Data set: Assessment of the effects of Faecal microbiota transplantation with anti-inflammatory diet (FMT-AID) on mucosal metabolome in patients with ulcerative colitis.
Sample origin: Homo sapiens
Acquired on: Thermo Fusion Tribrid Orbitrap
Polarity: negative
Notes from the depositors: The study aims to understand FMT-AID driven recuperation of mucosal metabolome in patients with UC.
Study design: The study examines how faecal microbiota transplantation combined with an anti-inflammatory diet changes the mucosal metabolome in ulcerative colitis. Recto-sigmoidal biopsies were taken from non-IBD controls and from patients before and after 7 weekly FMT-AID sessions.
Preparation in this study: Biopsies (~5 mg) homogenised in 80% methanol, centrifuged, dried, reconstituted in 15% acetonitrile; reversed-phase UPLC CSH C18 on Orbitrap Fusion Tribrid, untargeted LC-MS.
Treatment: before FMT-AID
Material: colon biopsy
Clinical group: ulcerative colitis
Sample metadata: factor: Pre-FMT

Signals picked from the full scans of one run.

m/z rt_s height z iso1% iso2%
160.977 712 2.4e4 - - -
441.127 712 1.9e4 - - -
148.939 712 1.8e4 - - -
333.136 712 1.7e4 - - -
155.002 712 1.7e4 - - -
391.262 712 1.2e4 - - -
168.030 712 1.0e4 - - -
300.152 712 9.5e3 - - -
427.111 712 8.6e3 - - -
194.924 714 7.3e4 - - -
393.172 714 6.3e4 1 20 -
341.179 714 4.2e4 - - -
91.013 714 3.1e4 - - -
537.326 714 2.2e4 - - -
324.883 714 2.0e4 - - -
535.311 714 1.6e4 - - -
434.872 714 1.5e4 - - -
325.148 714 1.3e4 - - -
618.378 714 1.3e4 - - -
196.922 714 1.1e4 - - -
469.227 714 8.7e3 - - -
379.156 715 6.9e4 1 22 -
747.567 715 5.1e4 - - -
302.634 715 3.0e4 - - -
204.957 715 2.5e4 - - -
218.972 715 2.4e4 - - -
159.947 715 2.1e4 - - -
100.945 715 1.8e4 - - -
115.934 715 1.8e4 - - -
130.960 715 1.6e4 - - -
257.919 715 1.3e4 - - -
510.253 715 1.2e4 - - -
68.996 715 1.2e4 - - -
174.952 715 1.1e4 - - -
453.086 715 1.0e4 - - -
447.144 715 9.2e3 - - -
140.035 715 7.9e3 - - -
128.950 717 1.2e5 - - -
244.972 717 7.9e4 - - -
102.932 717 7.4e4 - - -
146.901 717 3.7e4 - - -
144.904 717 3.7e4 - - -
145.923 717 3.4e4 - - -
270.906 717 2.3e4 - - -
194.906 717 2.1e4 - - -
192.890 717 2.0e4 - - -
115.907 717 1.8e4 - - -
308.970 717 1.5e4 - - -
245.049 717 1.5e4 - - -
502.860 717 1.4e4 - - -
112.999 717 1.2e4 - - -
126.979 717 1.1e4 - - -
136.872 719 1.1e5 - - -
98.939 719 1.1e5 - - -
134.875 719 1.1e5 - - -
198.923 719 9.4e4 - - -
154.933 719 7.5e4 - - -
154.974 719 7.3e4 - - -
117.919 719 6.5e4 - - -
200.920 719 5.7e4 - - -
266.910 719 5.5e4 - - -
182.859 719 5.5e4 - - -
188.894 719 5.4e4 - - -
190.891 719 5.2e4 - - -
156.930 719 4.8e4 - - -
322.887 719 4.8e4 - - -
138.869 719 4.6e4 - - -
182.861 719 4.0e4 - - -
110.943 719 3.9e4 - - -
259.028 719 3.7e4 - - -
138.871 719 3.6e4 - - -
202.918 719 3.6e4 - - -
268.907 719 3.5e4 - - -
260.902 719 3.4e4 - - -
158.928 719 3.3e4 - - -
184.858 719 3.0e4 - - -
328.881 719 3.0e4 - - -
334.898 719 2.9e4 - - -
256.881 719 2.6e4 - - -
140.868 719 2.4e4 - - -
402.885 719 2.1e4 - - -
226.966 719 2.1e4 - - -
216.977 719 2.0e4 - - -
258.878 719 2.0e4 - - -
458.862 719 2.0e4 - - -
112.940 719 1.9e4 - - -
330.878 719 1.8e4 - - -
148.900 719 1.8e4 - - -
182.900 719 1.4e4 - - -
336.895 719 1.4e4 - - -
396.868 719 1.3e4 - - -
114.939 719 1.3e4 - - -
326.866 719 1.3e4 - - -
116.914 719 1.2e4 - - -
83.931 719 1.2e4 - - -
392.870 719 1.1e4 - - -
404.882 719 1.1e4 - - -
112.973 719 1.0e4 - - -
117.936 719 9.0e3 - - -
133.923 721 5.3e4 - - -
230.997 721 3.6e4 - - -
174.827 721 2.8e4 - - -
176.826 721 2.0e4 - - -
134.922 721 1.4e4 - - -
197.852 721 1.1e4 - - -
197.009 721 1.0e4 - - -
244.948 721 9.0e3 - - -
278.875 721 8.0e3 - - -
174.829 723 5.4e4 - - -
328.904 723 4.0e4 - - -
390.874 723 2.8e4 - - -
294.954 723 2.7e4 - - -
262.912 723 2.3e4 - - -
330.899 723 1.5e4 - - -
174.961 723 1.3e4 - - -
526.849 723 1.2e4 - - -
181.977 723 8.4e3 - - -
440.889 724 7.1e4 - - -
246.075 724 6.0e4 2 23 -
260.916 724 5.9e4 - - -
198.932 724 5.4e4 - - -
508.877 724 4.1e4 - - -
166.994 724 3.2e4 - - -
130.929 724 2.4e4 - - -
396.891 724 2.4e4 - - -
287.612 724 2.0e4 - - -
142.929 724 1.5e4 - - -
202.961 724 1.4e4 - - -
136.894 724 1.3e4 - - -
327.921 724 1.3e4 - - -
414.890 724 1.3e4 - - -
606.275 724 1.2e4 - - -
334.969 724 1.2e4 - - -
314.055 724 1.1e4 - - -
316.135 724 1.1e4 - - -
296.617 724 1.0e4 - - -
318.875 724 9.7e3 - - -
395.909 724 9.4e3 - - -
124.894 724 9.2e3 - - -
249.964 724 8.1e3 - - -
372.902 726 1.0e5 - - -
152.978 726 8.5e4 - - -
231.052 726 4.7e4 2 22 -
270.971 726 3.6e4 - - -
315.127 726 2.3e4 2 41 -
280.938 726 2.1e4 - - -
328.890 726 2.1e4 - - -
570.847 726 1.6e4 - - -
288.937 726 1.3e4 - - -
156.996 726 1.3e4 - - -
482.877 726 1.2e4 - - -
169.014 726 1.1e4 - - -
362.873 726 1.1e4 - - -
396.877 726 1.1e4 - - -
398.887 726 9.4e3 - - -
256.992 726 8.6e3 - - -
178.963 726 8.6e3 - - -
230.956 728 9.2e4 - - -
202.997 728 7.3e4 2 24 -
446.906 728 6.1e4 - - -
90.994 728 3.3e4 - - -
238.078 728 2.0e4 - - -
320.953 728 1.9e4 - - -
100.935 728 1.8e4 - - -
130.941 728 1.6e4 - - -
258.021 728 1.5e4 - - -
374.907 728 1.4e4 - - -
236.026 728 1.4e4 - - -
311.935 728 1.3e4 - - -
266.919 728 1.3e4 - - -
504.865 728 1.2e4 - - -
208.922 728 1.1e4 - - -
262.070 728 9.8e3 - - -
192.993 730 5.7e4 - - -
266.036 730 5.1e4 2 24 -
173.539 730 3.9e4 - - -
242.976 730 3.5e4 - - -
514.893 730 3.1e4 - - -
576.864 730 2.4e4 - - -
254.054 730 2.2e4 - - -
284.878 730 2.2e4 - - -
266.018 730 2.1e4 - - -
224.062 730 1.7e4 - - -
266.053 730 1.7e4 - - -
452.923 730 1.5e4 - - -
188.903 730 1.5e4 - - -
248.073 730 1.5e4 - - -
247.065 730 1.2e4 - - -
246.062 730 1.1e4 - - -
430.860 730 1.0e4 - - -
498.848 730 9.4e3 - - -
174.002 730 9.0e3 - - -
175.078 730 8.9e3 - - -
203.995 730 8.7e3 - - -
250.888 730 8.3e3 - - -
245.565 730 8.2e3 - - -
267.044 731 7.2e4 2 30 -
238.932 731 3.9e4 - - -
185.038 731 3.1e4 - - -
233.057 731 2.0e4 - - -
240.075 731 1.4e4 - - -
254.073 731 1.1e4 - - -
644.851 731 1.1e4 - - -
164.072 731 9.9e3 - - -
233.067 731 9.8e3 - - -
140.986 733 9.6e4 - - -
91.013 733 3.9e4 - - -
251.031 733 1.8e4 - - -
164.998 733 1.2e4 - - -
259.010 733 9.9e3 - - -
243.890 733 9.9e3 - - -
215.922 735 1.1e5 - - -
300.902 735 4.2e4 - - -
185.911 735 2.5e4 - - -
150.983 735 2.4e4 - - -
294.885 735 1.8e4 - - -
302.899 735 1.6e4 - - -
240.929 735 1.4e4 - - -
216.922 735 1.3e4 - - -
442.894 735 8.9e3 - - -
572.852 735 7.9e3 - - -
368.890 737 3.6e4 - - -
306.919 737 2.9e4 - - -
436.877 737 2.0e4 - - -
582.881 737 1.6e4 - - -
351.905 737 1.4e4 - - -
370.887 737 1.1e4 - - -
308.916 737 1.0e4 - - -
456.862 737 8.6e3 - - -
228.960 739 3.7e4 - - -
306.938 739 2.1e4 - - -
349.907 739 1.0e4 - - -
289.896 739 8.5e3 - - -
566.835 739 7.8e3 - - -
253.919 740 1.6e4 - - -
115.923 740 1.1e4 - - -
195.953 740 1.1e4 - - -
331.846 740 1.0e4 - - -
357.922 740 9.8e3 - - -
232.915 742 5.6e4 - - -
207.968 742 2.0e4 - - -
271.929 742 1.7e4 - - -
339.878 742 1.1e4 - - -
235.858 742 8.6e3 - - -
166.924 744 5.9e4 - - -
92.928 744 2.6e4 - - -
234.912 744 2.1e4 - - -
72.993 744 9.3e3 - - -
100.935 744 8.5e3 - - -
228.903 744 8.2e3 - - -
296.890 744 7.9e3 - - -
91.013 746 3.4e4 - - -
121.944 746 2.7e4 - - -
203.886 746 1.9e4 - - -
233.861 746 1.3e4 - - -
177.903 746 9.5e3 - - -
297.036 746 9.0e3 - - -
114.056 746 8.1e3 - - -
91.013 747 4.1e4 - - -
222.950 747 1.8e4 - - -
173.540 747 1.7e4 - - -
329.849 747 1.0e4 - - -
131.951 747 9.5e3 - - -
288.936 747 8.2e3 - - -
213.880 747 8.0e3 - - -
119.947 749 7.6e4 - - -
104.954 749 6.2e4 - - -
177.957 749 3.0e4 - - -
289.934 749 2.0e4 - - -
450.080 749 9.7e3 - - -
211.918 751 5.5e4 - - -
112.971 751 1.1e4 - - -
226.996 751 8.7e3 - - -
136.863 753 1.9e4 - - -
112.999 753 1.8e4 - - -
316.532 753 9.1e3 - - -
236.858 753 8.4e3 - - -
94.981 753 7.8e3 - - -
134.894 755 1.1e5 - - -
219.952 755 2.9e4 - - -
193.952 755 2.4e4 - - -
94.925 755 1.8e4 - - -
547.957 755 1.8e4 - - -
170.871 755 1.7e4 - - -
281.864 755 1.1e4 - - -
299.924 755 1.1e4 - - -
174.960 755 1.0e4 - - -
221.010 755 1.0e4 - - -
126.881 755 8.9e3 - - -
271.835 755 8.1e3 - - -
134.865 756 4.3e4 - - -
279.867 756 1.4e4 - - -
207.015 756 1.1e4 - - -
176.884 756 8.9e3 - - -
136.932 756 8.2e3 - - -
221.843 758 4.2e4 - - -
317.831 758 2.3e4 - - -
322.114 758 1.9e4 - - -
438.567 758 1.5e4 - - -
135.895 758 1.4e4 - - -
127.870 758 1.2e4 - - -
269.838 758 9.5e3 - - -
219.845 760 6.2e4 - - -
163.897 760 4.8e4 - - -
167.837 760 3.5e4 - - -
162.839 760 3.4e4 - - -
201.889 760 2.7e4 - - -
213.915 760 2.2e4 - - -
125.873 760 2.0e4 - - -
209.834 760 1.6e4 - - -
269.845 760 1.3e4 - - -
121.904 760 1.3e4 - - -
197.022 760 8.1e3 - - -
265.851 762 7.4e4 - - -
257.819 762 5.8e4 - - -
267.848 762 5.5e4 - - -
91.002 762 3.9e4 - - -
136.892 762 3.3e4 - - -
160.842 762 3.3e4 - - -
119.907 762 2.9e4 - - -
174.887 762 2.1e4 - - -
259.816 762 2.1e4 - - -
136.863 762 2.1e4 - - -
171.832 762 1.5e4 - - -
154.898 762 1.4e4 - - -
164.836 762 1.1e4 - - -
261.939 762 8.5e3 - - -
132.868 763 7.5e4 - - -
134.866 763 3.0e4 - - -
324.529 763 1.6e4 - - -
116.931 763 1.4e4 - - -
257.007 763 9.5e3 - - -
208.934 763 7.9e3 - - -
255.822 765 6.0e4 - - -
315.833 765 3.1e4 - - -
172.868 765 1.1e4 - - -
153.868 767 1.4e4 - - -
458.078 767 1.0e4 - - -
223.840 767 8.0e3 - - -
205.840 769 4.9e4 - - -
90.995 769 2.7e4 - - -
136.863 769 1.8e4 - - -
189.871 769 1.0e4 - - -
143.935 769 9.9e3 - - -
197.808 769 9.5e3 - - -
221.852 769 8.2e3 - - -
259.023 769 8.0e3 - - -
215.869 771 6.7e4 - - -
297.862 771 8.6e3 - - -
223.849 771 8.0e3 - - -
169.833 772 2.6e4 - - -
112.999 772 2.1e4 - - -
165.894 772 2.0e4 - - -
171.832 772 1.1e4 - - -
155.866 772 9.4e3 - - -
217.866 774 4.9e4 - - -
207.837 774 4.8e4 - - -
90.994 774 4.5e4 - - -
185.875 774 1.1e4 - - -
91.013 778 4.6e4 - - -
146.923 778 2.9e4 - - -
219.863 778 8.6e3 - - -
114.056 779 7.8e3 - - -
187.874 781 1.4e4 - - -
143.935 781 1.3e4 - - -
136.910 781 8.6e3 - - -
91.002 783 3.2e4 - - -
361.872 783 8.8e3 - - -
627.123 787 8.2e3 - - -
90.994 788 4.6e4 - - -
393.850 788 8.9e3 - - -
137.899 788 8.7e3 - - -
90.995 792 3.3e4 - - -
105.019 792 9.1e3 - - -
154.919 792 8.2e3 - - -
91.013 797 4.6e4 - - -
168.030 801 8.1e3 - - -
90.994 806 3.6e4 - - -
133.014 806 8.0e3 - - -
112.999 810 2.0e4 - - -
204.957 810 8.4e3 - - -
89.034 812 1.1e4 - - -
146.923 813 2.8e4 - - -
112.988 817 9.4e3 - - -
129.056 819 1.3e5 - - -
91.013 828 3.2e4 - - -
